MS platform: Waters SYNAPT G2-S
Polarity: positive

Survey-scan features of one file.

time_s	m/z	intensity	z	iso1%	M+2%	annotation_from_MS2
392	400.267	1.2e4	-	-	-
392	529.258	9.9e3	1	28	-
392	319.161	9.8e3	-	-	-
392	412.282	9.7e3	1	27	-
392	430.293	9.4e3	-	-	-
392	354.226	9.2e3	-	-	-
392	107.086	8.4e3	-	-	-
392	490.204	6.5e3	1	29	-
392	239.163	6.2e3	-	-	-
392	261.146	5.9e3	-	-	-
392	435.197	5.3e3	-	-	-
392	425.176	5.2e3	-	-	-
392	488.295	5.0e3	-	-	-
392	109.101	4.6e3	-	-	-
392	323.181	4.3e3	-	-	-
392	143.087	4.1e3	-	-	-
392	297.181	4.0e3	-	-	-
392	337.251	3.8e3	-	-	-
392	249.147	3.7e3	-	-	-
392	411.233	3.5e3	-	-	-
396	312.216	8.5e5	1	15	-
396	296.124	3.2e4	-	-	-
396	253.143	2.7e4	-	-	-
396	389.118	8.9e3	-	-	-
396	151.112	3.9e3	-	-	-
401	314.232	1.5e6	1	16	-
401	338.231	2.0e5	-	-	-
401	356.242	1.5e5	1	19	-
401	255.158	3.6e4	-	-	-
401	607.305	1.8e4	-	-	-
401	355.262	1.8e4	1	23	-
401	549.263	1.4e4	-	-	-
401	279.157	7.4e3	-	-	-
405	204.086	6.4e4	-	-	-
405	138.055	5.5e4	-	-	-
405	459.218	3.7e4	-	-	-
405	299.196	1.2e4	-	-	-
405	295.150	1.2e4	-	-	-
405	616.343	1.1e4	-	-	-
405	453.206	9.9e3	1	26	-
405	353.192	6.5e3	-	-	-
405	326.231	5.0e3	-	-	-
405	483.217	4.0e3	-	-	-
408	358.257	5.9e5	-	-	-
408	451.191	1.6e4	1	25	-
408	533.269	1.5e4	-	-	-
408	391.134	1.4e4	-	-	-
408	321.167	7.2e3	-	-	-
408	357.277	6.6e3	-	-	-
408	275.161	3.7e3	-	-	-
413	441.207	5.3e4	1	21	-
413	485.233	4.4e4	-	-	-
413	369.150	4.0e4	-	-	-
413	535.285	3.5e4	-	-	-
413	257.156	2.6e4	-	-	-
413	317.250	2.4e4	-	-	-
413	179.143	2.4e4	-	-	-
413	257.225	2.3e4	-	-	-
413	161.132	2.1e4	-	-	-
413	137.133	1.9e4	-	-	-
413	274.183	1.8e4	-	-	-
413	439.192	1.6e4	1	23	-
413	300.158	1.2e4	-	-	-
413	651.368	8.9e3	-	-	-
413	265.177	6.3e3	-	-	-
413	354.133	6.1e3	-	-	-
413	391.207	5.4e3	-	-	-
413	359.256	5.4e3	-	-	-
413	251.200	4.7e3	-	-	-
413	409.218	4.4e3	-	-	-
413	189.163	4.3e3	-	-	-
413	521.269	3.9e3	-	-	-
413	519.295	3.8e3	-	-	-
413	263.162	3.7e3	-	-	-
413	301.179	3.6e3	-	-	-
413	207.174	3.5e3	-	-	-
417	415.192	8.4e3	-	-	-
417	233.189	4.1e3	-	-	-
421	340.247	1.9e5	1	21	-
421	489.243	1.7e5	-	-	-
421	255.210	1.3e5	-	-	-	C19H27+
421	467.150	6.6e4	-	-	-
421	437.212	3.8e4	1	21	-
421	414.298	3.8e4	-	-	-
421	209.117	3.4e4	-	-	-	C12H17O3+
421	273.221	3.2e4	-	-	-
421	328.247	1.9e4	-	-	-
421	589.295	1.6e4	-	-	-
421	479.223	1.6e4	-	-	-
421	413.176	1.5e4	-	-	-
421	303.168	1.1e4	-	-	-
421	373.272	1.1e4	1	29	-
421	251.127	1.1e4	-	-	-
421	215.179	9.6e3	-	-	-
421	199.148	7.3e3	-	-	-
421	159.117	6.2e3	-	-	-
421	203.179	6.2e3	-	-	-
421	145.102	5.8e3	-	-	-
421	449.251	5.4e3	-	-	-
421	455.222	4.6e3	-	-	-
421	281.173	4.4e3	-	-	-
421	173.132	4.3e3	-	-	-
421	413.264	4.0e3	1	25	-
421	147.117	4.0e3	-	-	-
421	337.251	3.7e3	-	-	-
425	353.246	4.6e4	-	-	-	C24H33O2+
425	371.256	1.9e4	-	-	-
425	330.262	1.8e4	-	-	-
425	511.249	1.5e4	-	-	-
425	395.166	8.5e3	-	-	-
425	163.148	6.2e3	-	-	-
425	344.187	5.5e3	-	-	-
425	271.169	4.2e3	-	-	-
425	377.228	3.6e3	1	31	-
425	277.215	3.5e3	-	-	-
430	487.249	5.7e3	-	-	-
433	513.264	5.6e4	-	-	-
433	342.263	4.4e4	1	18	-
433	443.223	2.3e4	-	-	-
433	279.231	1.2e4	-	-	-
433	366.262	7.0e3	-	-	-
433	337.234	3.6e3	-	-	-
433	455.260	3.4e3	-	-	-
437	357.277	1.7e4	1	30	-
437	591.311	1.7e4	-	-	-
437	455.223	1.3e4	1	21	-
445	437.212	2.3e4	1	22	-
445	465.207	6.3e3	-	-	-
445	203.179	4.0e3	-	-	-
445	319.188	3.7e3	-	-	-
450	419.202	4.9e3	-	-	-
453	493.274	1.0e4	1	30	-
453	449.249	8.3e3	1	28	-
453	537.300	7.4e3	-	-	-
453	405.223	4.4e3	1	24	-
458	209.117	2.5e5	-	-	-
470	316.320	6.6e3	-	-	-
473	421.218	9.6e3	-	-	-
478	285.202	6.4e3	-	-	-
481	337.234	4.0e3	-	-	-
486	332.330	6.4e3	-	-	-
486	307.187	5.1e3	-	-	-
486	337.103	3.6e3	-	-	-
489	359.239	3.3e4	1	19	-
509	235.168	8.7e3	-	-	-
517	365.134	3.7e4	1	20	-
517	381.108	3.6e3	-	-	-
520	395.239	5.1e3	-	-	-
520	335.218	4.2e3	-	-	-
520	269.208	3.5e3	-	-	-
525	335.124	1.1e4	1	20	-
525	351.098	5.5e3	1	23	-
525	537.306	3.7e3	2	41	-
529	301.140	4.0e4	-	-	-
533	529.313	7.5e3	-	-	-
533	595.351	4.1e3	-	-	-
542	727.456	9.8e3	-	-	-
542	283.223	8.5e3	-	-	-
542	595.378	6.2e3	-	-	-
542	228.231	4.0e3	-	-	-
542	771.481	4.0e3	-	-	-
545	331.223	1.2e4	-	-	-
562	341.265	6.5e4	1	17	-
562	297.239	5.7e4	1	16	-
562	385.290	4.6e4	-	-	-
562	429.316	2.8e4	-	-	-
562	473.342	6.0e3	-	-	-
562	357.238	4.7e3	-	-	-
565	447.268	4.0e3	-	-	-
565	427.244	3.7e3	-	-	-
574	311.255	5.7e4	1	17	-
574	355.281	1.7e4	1	22	-
574	144.102	4.6e3	-	-	-
574	327.229	4.0e3	-	-	-
577	337.234	2.6e4	-	-	-
577	425.285	1.1e4	-	-	-
582	170.096	6.6e3	-	-	-
585	282.220	4.2e3	-	-	-
594	325.270	1.3e4	-	-	-
598	550.625	2.2e4	1	43	-
598	369.296	2.0e4	1	21	-
598	413.322	8.5e3	-	-	-
598	311.125	4.2e3	-	-	-
598	457.347	4.2e3	-	-	-
619	649.119	7.0e3	-	-	-
619	383.312	4.6e3	-	-	-
639	413.264	1.4e4	1	24	-
639	429.238	8.0e3	1	23	-
642	393.296	3.4e4	-	-	-
642	409.269	9.5e3	-	-	-
647	173.078	7.3e3	-	-	-
659	338.340	4.6e3	-	-	-
670	457.269	5.2e3	1	33	14
670	441.295	4.8e3	1	38	-
687	229.140	5.2e3	-	-	-
715	215.125	3.8e3	-	-	-
715	357.146	3.5e3	1	24	-
743	610.181	1.7e4	1	58	41
743	124.087	1.1e4	-	-	-
743	631.110	5.0e3	1	60	66
747	217.104	6.7e3	1	13	-
772	684.199	6.3e3	1	61	48
772	705.128	4.3e3	1	53	54
780	701.406	5.0e3	-	-	-
792	467.202	5.5e3	1	26	-
792	483.176	3.6e3	1	20	12
796	158.964	5.4e3	-	-	-
796	230.140	5.3e3	-	-	-
796	258.899	5.1e3	-	-	-
796	103.956	4.1e3	-	-	-
800	118.087	7.0e3	-	-	-
800	247.166	4.9e3	-	-	-
820	113.964	1.6e4	-	-	-
820	141.959	3.7e3	-	-	-
828	137.988	1.2e4	1	9	-
839	130.967	4.2e3	-	-	-
